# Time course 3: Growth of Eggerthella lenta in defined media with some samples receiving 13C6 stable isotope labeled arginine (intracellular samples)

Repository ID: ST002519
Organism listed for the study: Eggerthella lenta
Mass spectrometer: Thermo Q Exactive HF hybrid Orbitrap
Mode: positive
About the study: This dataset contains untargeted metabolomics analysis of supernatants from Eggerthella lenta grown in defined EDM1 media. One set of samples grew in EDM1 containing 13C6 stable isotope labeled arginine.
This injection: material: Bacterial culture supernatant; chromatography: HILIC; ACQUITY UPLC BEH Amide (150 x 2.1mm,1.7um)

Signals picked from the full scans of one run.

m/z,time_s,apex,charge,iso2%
196.1803,155,2.0e5,-,-
214.0294,155,1.9e5,-,-
145.0140,155,5.3e4,-,-
184.5399,155,4.3e4,-,-
145.9891,155,3.8e4,-,-
198.1770,156,2.8e5,-,-
197.1680,156,1.0e5,-,-
241.2282,156,5.3e4,-,-
214.0495,156,4.9e4,-,-
223.0544,156,4.5e4,-,-
248.8629,156,4.4e4,-,-
371.3161,156,4.3e4,-,-
408.3691,156,3.4e4,-,-
213.1972,156,3.3e4,-,-
137.9986,156,3.3e4,-,-
188.1290,156,3.1e4,-,-
141.9526,157,2.0e5,-,-
144.9914,157,8.3e4,-,-
212.1186,157,4.8e4,-,-
88.0952,157,3.7e4,-,-
100.0394,157,3.2e4,-,-
90.5071,158,4.6e4,-,-
187.9813,158,4.3e4,-,-
182.9762,158,1.8e5,-,-
183.9851,158,1.2e5,-,-
145.0147,158,5.6e4,-,-
140.9667,158,5.1e4,-,-
394.3530,158,4.2e4,-,-
214.0706,159,2.7e5,-,-
214.1123,159,2.1e5,-,-
146.9884,159,6.9e4,-,-
161.9735,159,4.1e4,-,-
219.0484,159,3.4e4,-,-
210.1849,159,3.2e4,-,-
182.0222,159,3.0e4,-,-
196.1214,159,5.9e4,-,-
304.9023,159,4.0e4,-,-
168.9198,159,4.0e4,-,-
160.9647,160,2.2e5,-,-
214.1266,160,4.3e4,-,-
97.9652,160,4.0e4,-,-
494.8122,160,3.7e4,-,-
221.9935,160,3.7e4,-,-
198.2366,160,3.3e4,-,-
143.1181,160,3.2e4,-,-
201.9916,161,2.2e5,-,-
186.1685,161,3.8e4,-,-
212.2120,161,3.8e4,-,-
432.2383,161,3.4e4,-,-
141.1024,161,3.3e4,-,-
139.9927,161,3.1e4,-,-
214.0552,161,7.6e4,-,-
139.9669,161,3.6e4,-,-
256.1763,162,3.4e4,-,-
135.1017,162,2.9e4,-,-
188.1069,162,3.2e4,-,-
142.0039,163,1.6e5,-,-
214.1159,163,1.5e5,-,-
198.1960,163,8.1e4,-,-
200.2372,164,1.1e5,-,-
141.9895,164,7.0e4,-,-
200.0744,164,4.4e4,-,-
119.9753,164,2.9e4,-,-
214.1464,164,2.9e5,-,-
196.2198,164,7.4e4,-,-
157.1702,164,6.6e4,-,-
357.3477,164,5.7e4,-,-
89.1074,164,4.3e4,-,-
196.1616,165,2.5e5,-,-
100.0395,165,4.5e4,-,-
482.4058,165,3.8e4,-,-
144.9941,165,3.1e4,-,-
151.1233,165,2.9e4,-,-
116.9745,165,2.9e4,-,-
214.0674,166,1.8e5,-,-
278.2331,166,1.1e5,-,-
214.1257,166,6.9e4,-,-
144.9913,166,6.9e4,-,-
212.2119,166,4.7e4,-,-
145.1701,166,4.7e4,-,-
218.0912,166,4.5e4,-,-
110.5219,166,4.4e4,-,-
106.0500,166,4.3e4,-,-
98.0137,166,4.2e4,-,-
193.1056,166,3.7e4,-,-
438.3792,166,3.5e4,-,-
127.0868,166,3.2e4,-,-
97.9727,166,3.2e4,-,-
73.0891,166,2.9e4,-,-
99.9693,166,4.4e4,-,-
213.9750,166,4.3e4,-,-
74.0939,167,8.7e4,-,-
302.2695,167,6.6e4,-,-
200.1849,167,3.0e4,-,-
343.2121,168,4.6e4,-,-
184.5399,168,4.4e4,-,-
80.0496,168,4.0e4,-,-
156.1385,168,3.3e4,-,-
158.9981,168,3.2e4,-,-
182.9778,168,1.7e5,-,-
196.1803,169,2.0e5,-,-
96.9611,169,1.3e5,-,-
215.1044,169,1.0e5,-,-
214.0640,169,9.7e4,-,-
71.0857,169,4.5e4,-,-
140.9668,169,4.4e4,-,-
176.1438,169,3.9e4,-,-
336.3114,169,3.8e4,-,-
64.0160,169,3.5e4,-,-
225.2048,169,3.3e4,-,-
186.2220,169,2.5e5,1,-
142.0040,169,1.6e5,-,-
227.2198,169,3.5e4,-,-
85.1013,170,3.4e4,-,-
90.0915,170,3.3e4,-,-
214.0491,171,5.0e4,-,-
432.8230,171,3.8e4,-,-
198.1348,171,3.1e4,-,-
197.1661,172,6.6e4,-,-
74.0851,172,4.7e4,-,-
212.1650,172,4.4e4,-,-
144.9513,172,4.3e4,-,-
309.8955,172,4.2e4,-,-
337.1213,172,4.1e4,-,-
106.0500,172,3.8e4,-,-
183.9851,173,1.0e5,-,-
215.1050,173,9.9e4,-,-
152.1435,173,4.0e4,-,-
119.9753,173,3.5e4,-,-
88.0951,173,3.3e4,-,-
121.0649,173,3.2e4,-,-
196.1803,174,1.8e5,-,-
103.0867,174,1.5e5,-,-
218.2120,174,1.3e5,-,-
184.9895,174,8.0e4,-,-
198.1959,174,8.0e4,-,-
214.1274,174,5.9e4,-,-
228.0083,174,4.5e4,-,-
99.9693,175,4.8e4,-,-
214.1450,175,2.6e5,-,-
329.3167,175,1.4e5,1,-
99.0138,175,6.8e4,-,-
111.0555,175,4.3e4,-,-
165.1139,175,3.5e4,-,-
154.1228,175,3.5e4,-,-
394.7934,175,3.3e4,-,-
363.7894,175,3.3e4,-,-
127.0868,175,3.0e4,-,-
214.0672,176,2.1e5,-,-
214.1191,176,9.6e4,-,-
197.1681,176,9.2e4,-,-
196.1497,176,6.0e4,-,-
214.1325,176,5.9e4,-,-
196.1877,176,5.6e4,-,-
193.1056,176,3.7e4,-,-
195.9936,176,2.9e4,-,-
146.9736,176,5.9e4,-,-
197.0015,176,5.4e4,-,-
210.1848,176,4.1e4,-,-
203.1255,176,3.7e4,-,-
221.2022,176,3.4e4,-,-
143.1181,176,3.0e4,-,-
195.3996,176,2.9e4,-,-
110.5219,177,4.7e4,-,-
110.0602,177,4.2e4,-,-
196.1561,178,9.9e4,-,-
214.0577,178,9.6e4,-,-
214.0272,178,6.6e4,-,-
407.8232,178,5.9e4,-,-
177.9803,178,4.9e4,-,-
214.2046,178,3.6e4,-,-
156.1386,178,3.1e4,-,-
214.1225,178,5.9e4,-,-
183.0310,178,5.4e4,-,-
109.0225,178,3.7e4,-,-
178.0355,178,3.6e4,-,-
144.0810,178,3.6e4,-,-
182.9978,179,7.9e4,-,-
172.2063,179,7.6e4,-,-
214.9774,179,6.5e4,-,-
380.3376,179,3.2e4,-,-
221.9938,179,3.1e4,-,-
90.5071,179,3.1e4,-,-
214.0352,179,2.3e5,-,-
132.0657,179,3.1e4,-,-
182.9763,180,1.8e5,-,-
190.1230,180,5.6e4,-,-
273.2537,180,5.3e4,-,-
230.2477,180,5.1e4,-,-
181.0150,180,4.8e4,-,-
145.0145,180,4.8e4,-,-
258.8860,180,4.7e4,-,-
437.7969,180,4.3e4,-,-
97.9652,180,4.1e4,-,-
182.0220,180,3.9e4,-,-
182.9698,181,5.8e4,-,-
197.9800,181,3.0e4,-,-
142.0040,181,1.6e5,-,-
271.2747,181,3.2e4,-,-
184.5398,182,3.3e4,-,-
